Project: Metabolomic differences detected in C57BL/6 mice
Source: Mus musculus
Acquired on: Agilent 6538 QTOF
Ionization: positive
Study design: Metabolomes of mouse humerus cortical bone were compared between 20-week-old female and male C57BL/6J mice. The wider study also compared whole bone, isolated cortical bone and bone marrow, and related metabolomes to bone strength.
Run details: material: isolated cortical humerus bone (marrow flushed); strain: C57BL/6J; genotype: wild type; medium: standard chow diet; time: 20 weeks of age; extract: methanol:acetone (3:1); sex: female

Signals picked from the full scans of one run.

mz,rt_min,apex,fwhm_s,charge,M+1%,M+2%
158.959,0.19,2.6e4,39,-,-,-
150.123,0.19,2.3e4,42,1,17,-
138.097,0.19,1.5e4,40,-,-,-
362.917,0.19,1.0e4,11,-,-,-
430.908,0.19,9.7e3,39,-,-,-
294.932,0.21,1.9e4,39,-,-,-
137.110,0.21,1.0e4,42,-,-,-
162.123,0.21,1.0e4,41,-,-,-
212.140,0.21,9.7e3,41,-,-,-
148.110,0.23,1.0e4,42,-,-,-
105.951,0.25,5.3e4,41,1,4,-
108.077,0.25,1.2e4,42,-,-,-
122.095,0.28,2.0e5,35,-,-,-
102.127,0.28,1.7e5,34,-,-,-
261.128,0.28,9.6e3,35,-,-,-
132.984,0.30,8.8e3,39,-,-,-
162.992,0.32,8.8e3,38,-,-,-
135.001,0.37,1.2e4,39,-,-,-
123.088,0.39,1.3e5,42,-,-,-
125.087,0.44,8.9e3,38,-,-,-
138.101,0.69,1.0e4,12,-,-,-
553.251,0.84,1.3e4,5,-,-,-
673.493,0.87,1.2e4,7,1,42,-
659.281,0.87,1.1e4,4,1,40,-
317.203,0.87,1.0e4,4,-,-,-
521.299,0.89,6.7e4,5,-,-,-
477.271,0.89,4.2e4,7,-,-,-
398.235,0.89,3.2e4,5,-,-,-
343.216,0.89,1.8e4,5,-,-,-
365.200,0.89,9.4e3,5,-,-,-
565.324,0.91,5.8e4,4,-,-,-
653.383,0.94,2.8e4,5,-,-,-
460.262,0.98,9.5e5,7,1,27,5
531.264,0.98,5.6e4,4,-,-,-
697.402,0.98,1.7e4,7,-,-,-
741.426,0.98,1.5e4,10,-,-,-
618.412,0.98,1.1e4,7,-,-,-
625.385,1.00,3.6e6,5,1,33,7
581.354,1.00,2.9e6,5,1,33,3
537.333,1.00,2.1e6,5,1,29,-
493.306,1.00,1.2e6,5,1,27,5
560.407,1.00,1.0e6,5,1,33,6
648.459,1.00,1.0e6,5,1,37,9
851.389,1.00,9.0e5,8,1,53,16
576.401,1.00,8.7e5,7,1,32,7
415.208,1.00,7.2e5,7,1,26,5
516.380,1.00,5.5e5,5,1,33,6
449.279,1.00,4.4e5,5,1,26,5
532.379,1.00,4.2e5,5,1,33,7
605.438,1.00,3.9e5,5,1,21,-
472.353,1.00,2.8e5,5,1,32,-
641.358,1.00,2.4e5,7,1,35,13
119.082,1.00,1.8e5,7,1,11,-
405.255,1.00,1.5e5,5,1,26,4
130.155,1.00,1.4e5,5,-,-,-
553.308,1.00,7.8e4,5,1,32,-
268.205,1.00,7.7e4,7,1,18,-
598.331,1.00,5.5e4,7,1,46,-
274.271,1.00,5.4e4,5,1,18,-
400.334,1.00,5.0e4,4,-,-,-
683.385,1.00,4.4e4,7,-,-,-
444.324,1.00,4.4e4,5,-,-,-
230.245,1.00,4.3e4,7,1,15,-
135.077,1.00,4.2e4,5,-,-,-
103.952,1.00,4.1e4,7,-,-,-
639.360,1.00,4.1e4,5,1,38,-
281.133,1.00,4.0e4,5,1,17,-
727.411,1.00,3.9e4,7,1,40,-
214.248,1.00,3.7e4,7,1,16,-
515.353,1.00,3.0e4,5,-,-,-
823.364,1.00,2.8e4,7,1,43,-
559.378,1.00,2.7e4,4,-,-,-
551.314,1.00,2.6e4,5,-,-,-
603.404,1.00,2.5e4,5,-,-,-
509.284,1.00,2.2e4,7,1,35,-
258.275,1.00,2.0e4,7,-,-,-
471.326,1.00,1.9e4,5,-,-,-
429.336,1.00,1.9e4,7,-,-,-
619.433,1.00,1.8e4,5,-,-,-
105.951,1.00,1.7e4,7,-,-,-
540.345,1.00,1.7e4,7,-,-,-
807.416,1.00,1.6e4,8,1,47,-
487.353,1.00,1.5e4,5,-,-,-
538.511,1.00,1.5e4,8,-,-,-
507.284,1.00,1.5e4,8,-,-,-
132.075,1.00,1.4e4,5,-,-,-
242.277,1.00,1.3e4,12,-,-,-
596.342,1.00,1.3e4,5,-,-,-
662.437,1.00,1.3e4,18,-,-,-
357.255,1.00,1.2e4,7,-,-,-
427.299,1.00,1.2e4,8,-,-,-
556.437,1.00,1.2e4,4,-,-,-
139.109,1.00,1.2e4,4,-,-,-
372.238,1.00,1.2e4,7,-,-,-
443.327,1.00,1.1e4,5,-,-,-
463.267,1.00,1.1e4,5,-,-,-
361.229,1.00,1.1e4,7,-,-,-
397.195,1.00,1.0e4,7,-,-,-
496.416,1.00,1.0e4,8,-,-,-
552.310,1.00,9.1e3,8,-,-,-
536.278,1.00,9.0e3,7,-,-,-
331.204,1.00,8.7e3,7,-,-,-
846.432,1.00,8.6e3,5,1,58,-
387.188,1.00,8.5e3,7,-,-,-
200.231,1.00,8.3e3,8,-,-,-
245.133,1.03,2.9e6,7,1,10,1
669.410,1.03,2.2e6,7,1,37,8
437.183,1.03,1.6e6,11,1,26,5
620.428,1.03,1.1e6,5,1,34,7
103.074,1.03,7.1e4,8,-,-,-
100.109,1.03,5.1e4,8,-,-,-
150.123,1.03,4.7e4,7,-,-,-
676.493,1.03,4.3e4,7,1,43,-
223.150,1.03,3.2e4,7,1,14,-
432.231,1.03,3.2e4,8,1,36,-
632.467,1.03,3.1e4,18,1,47,-
771.439,1.03,2.7e4,7,1,45,-
170.114,1.03,2.1e4,7,-,-,-
530.303,1.03,2.0e4,5,-,-,-
162.123,1.03,2.0e4,8,-,-,-
588.436,1.03,1.9e4,16,1,48,-
147.100,1.03,1.8e4,8,-,-,-
318.294,1.03,1.8e4,7,-,-,-
393.219,1.03,1.7e4,8,-,-,-
107.081,1.03,1.5e4,12,-,-,-
867.369,1.03,1.4e4,14,1,51,26
152.102,1.03,1.3e4,5,-,-,-
409.171,1.03,1.1e4,10,-,-,-
128.140,1.03,1.0e4,7,-,-,-
909.345,1.03,9.9e3,7,1,59,53
261.105,1.03,9.8e3,8,-,-,-
353.223,1.03,9.5e3,7,-,-,-
590.226,1.03,9.1e3,14,-,-,-
259.108,1.03,9.0e3,34,-,-,-
197.109,1.03,8.5e3,7,-,-,-
240.176,1.03,8.4e3,8,-,-,-
664.453,1.05,1.1e6,7,1,38,9
289.155,1.05,1.1e6,10,1,13,2
685.386,1.05,2.5e5,8,1,38,15
136.110,1.05,1.1e5,8,-,-,-
488.290,1.05,1.1e5,12,1,34,7
720.515,1.05,6.3e4,7,-,-,-
284.203,1.05,4.4e4,11,1,15,-
267.175,1.05,4.3e4,12,-,-,-
305.130,1.05,2.6e4,10,1,16,-
148.110,1.05,2.1e4,11,-,-,-
505.172,1.05,1.8e4,11,1,31,-
137.110,1.05,1.5e4,8,-,-,-
815.470,1.05,1.4e4,10,-,-,-
303.135,1.05,1.4e4,8,-,-,-
500.384,1.05,1.3e4,10,-,-,-
184.094,1.05,1.3e4,10,-,-,-
549.201,1.05,1.3e4,8,-,-,-
647.432,1.05,1.2e4,8,-,-,-
134.093,1.05,1.1e4,5,-,-,-
371.159,1.05,1.0e4,5,-,-,-
357.143,1.05,9.8e3,5,-,-,-
688.385,1.05,9.7e3,7,-,-,-
122.095,1.07,3.2e5,14,1,16,-
124.086,1.07,1.9e5,12,1,10,-
453.164,1.07,1.1e5,14,1,28,12
273.126,1.07,2.2e4,10,-,-,-
544.411,1.07,1.8e4,10,-,-,-
495.146,1.07,1.6e4,10,1,30,38
172.130,1.07,1.1e4,18,-,-,-
340.265,1.07,9.1e3,5,-,-,-
808.562,1.07,9.0e3,10,-,-,-
333.144,1.09,1.9e4,10,-,-,-
713.437,1.12,1.0e6,12,1,40,10
708.476,1.12,7.0e5,11,1,39,10
729.410,1.12,2.5e5,8,1,38,16
312.230,1.12,1.7e5,14,-,-,-
764.539,1.12,3.5e4,10,1,47,-
313.239,1.12,2.6e4,14,-,-,-
588.208,1.12,8.5e3,14,-,-,-
102.127,1.14,2.7e5,18,-,-,-
231.117,1.14,4.7e4,11,1,13,-
736.623,1.14,3.1e4,7,-,-,-
377.173,1.16,1.4e4,22,1,20,-
560.407,1.18,6.3e5,11,1,34,-
628.336,1.18,1.9e5,25,1,37,9
534.387,1.18,9.3e3,12,-,-,-
176.025,1.21,1.5e4,19,-,-,-
752.509,1.23,3.8e5,8,1,42,11
243.117,1.23,5.9e4,16,1,12,-
759.470,1.23,4.1e4,19,-,-,-
775.434,1.23,2.0e4,10,-,-,-
757.573,1.23,1.4e4,8,1,41,-
808.572,1.23,9.6e3,10,1,46,-
780.536,1.25,6.7e5,11,1,42,11
670.599,1.25,1.3e4,11,1,46,-
668.583,1.25,1.1e4,12,1,47,-
605.438,1.28,4.7e5,10,1,23,3
520.498,1.28,9.5e3,8,-,-,-
174.143,1.30,4.7e5,22,-,-,-
648.459,1.32,2.2e6,8,1,35,8
192.155,1.32,1.0e6,20,1,10,1
356.256,1.32,9.0e4,15,1,20,3
156.135,1.32,7.1e4,25,1,10,-
474.252,1.32,5.7e4,11,1,27,6
134.113,1.32,5.4e4,19,1,8,-
175.150,1.32,5.1e4,22,-,-,-
116.102,1.32,4.9e4,22,-,-,-
262.196,1.32,3.2e4,22,1,20,-
444.272,1.32,2.8e4,16,1,26,-
475.253,1.32,1.6e4,16,1,22,-
138.097,1.34,4.1e4,8,-,-,-
275.107,1.34,3.0e4,5,-,-,-
400.250,1.34,2.5e4,15,1,24,-
267.056,1.34,2.1e4,18,1,11,-
750.497,1.34,1.9e4,11,1,44,-
794.522,1.34,1.7e4,15,1,53,-
114.088,1.34,8.5e3,30,-,-,-
824.562,1.37,4.1e5,10,1,40,13
321.123,1.37,4.2e4,20,1,19,-
298.220,1.37,2.3e4,15,-,-,-
838.552,1.37,1.5e4,10,1,42,-
311.198,1.37,1.2e4,20,-,-,-
326.210,1.37,1.1e4,15,1,28,-
692.488,1.39,1.5e6,12,1,39,10
817.457,1.39,6.5e4,38,1,44,19
319.132,1.39,4.3e4,22,1,15,-
706.478,1.39,1.9e4,7,1,40,-
337.123,1.39,1.3e4,22,1,22,-
265.076,1.39,1.3e4,25,-,-,-
669.410,1.41,6.7e5,8,1,35,9
664.453,1.41,5.6e5,10,1,38,8
685.386,1.41,2.0e5,8,1,37,16
342.244,1.41,1.7e4,11,-,-,-
284.179,1.41,1.5e4,25,-,-,-
688.385,1.41,8.8e3,10,-,-,-
214.136,1.43,4.6e5,38,1,11,1
488.298,1.43,1.7e4,23,1,28,-
192.020,1.43,1.2e4,30,-,-,-
440.060,1.43,9.0e3,18,1,23,-
289.036,1.46,6.0e4,29,1,10,-
333.182,1.46,4.8e4,19,1,16,-
287.059,1.46,1.9e4,15,1,13,-
370.235,1.46,1.1e4,16,1,29,-
555.085,1.46,9.8e3,19,1,27,-
385.137,1.46,8.9e3,18,-,-,-
160.127,1.48,1.4e4,14,-,-,-
421.196,1.48,1.2e4,18,1,28,-
347.164,1.48,1.1e4,15,-,-,-
204.118,1.48,9.8e3,37,-,-,-
736.510,1.50,7.7e5,19,1,39,10
713.437,1.53,8.2e5,11,1,37,9
708.476,1.53,4.8e5,14,1,42,11
729.410,1.53,2.0e5,11,1,39,16
868.586,1.53,7.5e4,23,1,50,15
195.117,1.53,2.6e4,18,-,-,-
174.010,1.55,2.6e4,29,-,-,-
840.558,1.57,5.3e4,42,-,-,-
861.487,1.57,3.4e4,18,1,48,22
363.155,1.57,2.4e4,38,-,-,-
386.230,1.57,9.4e3,25,1,27,-
219.106,1.59,1.9e4,26,-,-,-
391.188,1.62,9.4e3,18,1,16,-
173.076,1.64,4.8e4,26,-,-,-
465.222,1.64,1.4e4,19,1,22,-
783.551,1.66,9.1e3,8,1,17,-
757.458,1.68,7.4e5,12,1,41,10
752.509,1.68,3.4e5,15,1,43,11
773.431,1.68,1.3e5,15,1,43,18
217.097,1.78,1.3e6,23,1,10,-
112.072,1.78,9.1e3,38,-,-,-
509.252,1.80,1.2e4,22,-,-,-
905.511,1.80,1.0e4,33,1,55,26
435.215,1.80,9.5e3,16,-,-,-
884.587,1.84,2.4e4,26,1,48,16
801.487,1.87,5.3e5,14,1,43,11
796.533,1.87,1.8e5,15,1,45,12
160.127,1.87,1.6e4,53,1,16,-
825.561,1.89,6.4e4,10,-,-,-
550.620,1.89,9.8e3,30,1,47,-
116.102,1.91,1.8e4,18,-,-,-
102.088,1.93,7.4e4,56,1,8,-
203.011,1.93,3.4e4,35,-,-,-
912.614,1.93,2.2e4,26,1,53,19
133.084,1.93,1.0e4,18,-,-,-
197.001,1.96,1.3e5,20,1,6,-
239.142,1.96,7.4e4,15,-,-,-
284.203,1.96,6.9e4,15,1,17,-
553.275,1.98,1.0e4,20,1,26,-
407.182,2.00,3.0e4,22,1,20,-
841.556,2.02,2.7e4,41,-,-,-
414.981,2.02,9.9e3,18,1,18,-
845.516,2.05,4.1e5,11,1,44,12
218.982,2.05,5.8e4,26,-,-,-
434.250,2.05,5.3e4,10,2,47,-
138.097,2.07,7.5e4,12,-,-,-
368.417,2.07,1.7e4,26,-,-,-
354.958,2.07,1.6e4,19,-,-,-
110.031,2.07,1.4e4,26,-,-,-
261.128,2.09,2.3e6,19,1,10,2
153.039,2.09,3.7e4,23,-,-,-
120.097,2.09,2.7e4,11,-,-,-
135.001,2.09,2.1e4,59,-,-,-
286.971,2.09,1.6e4,23,-,-,-
270.975,2.12,1.0e4,33,-,-,-
328.230,2.14,2.9e4,16,1,18,-
451.212,2.16,1.9e4,14,-,-,-
242.277,2.16,1.7e4,35,-,-,-
258.275,2.16,1.7e4,33,1,21,-
214.248,2.18,3.8e4,30,1,17,-
437.190,2.18,1.4e4,23,-,-,-
597.302,2.18,8.3e3,18,1,30,-
230.245,2.21,2.8e4,30,1,17,-
889.538,2.23,2.5e5,11,1,45,14
456.264,2.23,1.5e5,11,2,47,-
130.155,2.23,3.6e4,38,-,-,-
203.046,2.23,2.8e4,15,-,-,-
283.172,2.23,1.5e4,16,-,-,-
104.990,2.25,2.2e4,12,-,-,-
305.154,2.27,1.2e6,16,1,13,2
137.106,2.32,3.1e4,34,-,-,-
139.104,2.32,8.8e3,45,-,-,-
977.594,2.34,2.4e4,27,1,54,18
106.108,2.34,1.2e4,37,-,-,-
184.089,2.34,9.0e3,29,-,-,-
372.252,2.37,2.4e4,14,-,-,-
212.140,2.37,1.3e4,97,-,-,-
226.948,2.39,6.9e4,38,-,-,-
495.231,2.39,1.5e4,19,1,26,-
216.918,2.39,9.2e3,41,-,-,-
344.222,2.39,9.0e3,16,-,-,-
139.100,2.39,8.4e3,19,-,-,-
478.275,2.41,1.9e5,12,2,50,-
350.184,2.41,1.2e5,15,-,-,-
933.562,2.41,8.7e4,26,1,53,16
120.101,2.41,4.6e4,90,1,11,-
475.799,2.41,2.1e4,12,2,75,-
327.197,2.41,1.4e4,15,-,-,-
430.908,2.41,8.3e3,30,-,-,-
158.959,2.43,2.2e4,41,-,-,-
447.901,2.43,9.6e3,14,-,-,-
349.176,2.46,7.8e5,14,-,-,-
365.153,2.48,2.5e4,14,1,16,13
351.180,2.48,2.1e4,14,-,-,-
464.885,2.48,1.1e4,18,-,-,-
104.104,2.50,4.0e6,91,1,5,-
116.106,2.50,2.7e4,80,1,11,-
260.925,2.50,8.9e3,12,-,-,-
175.952,2.50,8.7e3,22,-,-,-
617.850,2.50,8.4e3,14,-,-,-
123.088,2.52,6.2e5,59,-,-,-
107.965,2.52,7.6e4,18,-,-,-
148.110,2.52,1.8e4,129,-,-,-
539.262,2.52,8.7e3,25,-,-,-
243.936,2.55,4.7e4,25,1,4,-
226.152,2.55,1.0e4,93,-,-,-
162.109,2.57,1.6e4,31,-,-,-
522.801,2.59,3.3e4,23,2,38,-
500.290,2.62,1.5e5,12,2,56,-
395.208,2.62,1.8e4,15,1,18,-
393.316,2.62,1.1e4,12,-,-,-
123.939,2.62,9.8e3,49,-,-,-
508.280,2.64,3.3e4,7,-,-,-
497.812,2.64,2.6e4,10,2,55,-
508.774,2.64,1.5e4,11,2,48,-
993.566,2.64,9.1e3,8,1,51,27
212.997,2.64,9.0e3,12,-,-,-
234.976,2.66,1.1e4,19,-,-,-
393.206,2.68,5.7e5,14,1,18,-
409.178,2.71,2.2e5,8,1,17,10
388.249,2.71,3.7e4,11,1,18,5
371.219,2.71,1.9e4,10,-,-,-
160.132,2.71,1.1e4,11,-,-,-
416.278,2.71,9.5e3,15,1,20,-
316.980,2.73,1.3e4,15,-,-,-
262.196,2.73,1.1e4,45,-,-,-
139.100,2.73,1.0e4,12,-,-,-
385.171,2.73,9.5e3,11,1,24,-
182.009,2.73,8.4e3,20,-,-,-
202.987,2.75,3.9e4,22,1,11,-
218.962,2.75,1.7e4,22,-,-,-
118.120,2.77,3.8e4,142,-,-,-
313.048,2.77,3.5e4,18,1,13,-
181.007,2.80,1.1e5,20,-,-,-
329.018,2.80,1.1e4,19,-,-,-
137.041,2.82,2.5e5,20,-,-,-
196.982,2.82,2.8e4,16,1,9,-
110.031,2.82,1.5e4,25,-,-,-
140.103,2.82,1.4e4,16,-,-,-
522.300,2.84,6.0e4,25,-,-,-
159.025,2.84,5.2e4,19,-,-,-
530.287,2.84,4.6e4,12,2,62,-
291.062,2.84,4.3e4,18,1,13,-
519.823,2.84,1.7e4,22,2,67,-
119.032,2.84,1.4e4,20,-,-,-
552.801,2.84,1.1e4,8,-,-,-
307.041,2.84,8.6e3,16,1,11,12
152.115,2.86,1.7e4,109,-,-,-
538.277,2.86,1.3e4,12,2,54,-
124.086,2.91,9.8e5,94,1,8,-
437.227,2.91,4.1e5,14,1,20,4
453.201,2.91,3.4e5,14,1,20,11
138.101,2.91,1.2e5,44,-,-,-
432.274,2.91,3.8e4,14,1,22,5
460.307,2.91,1.1e4,14,-,-,-
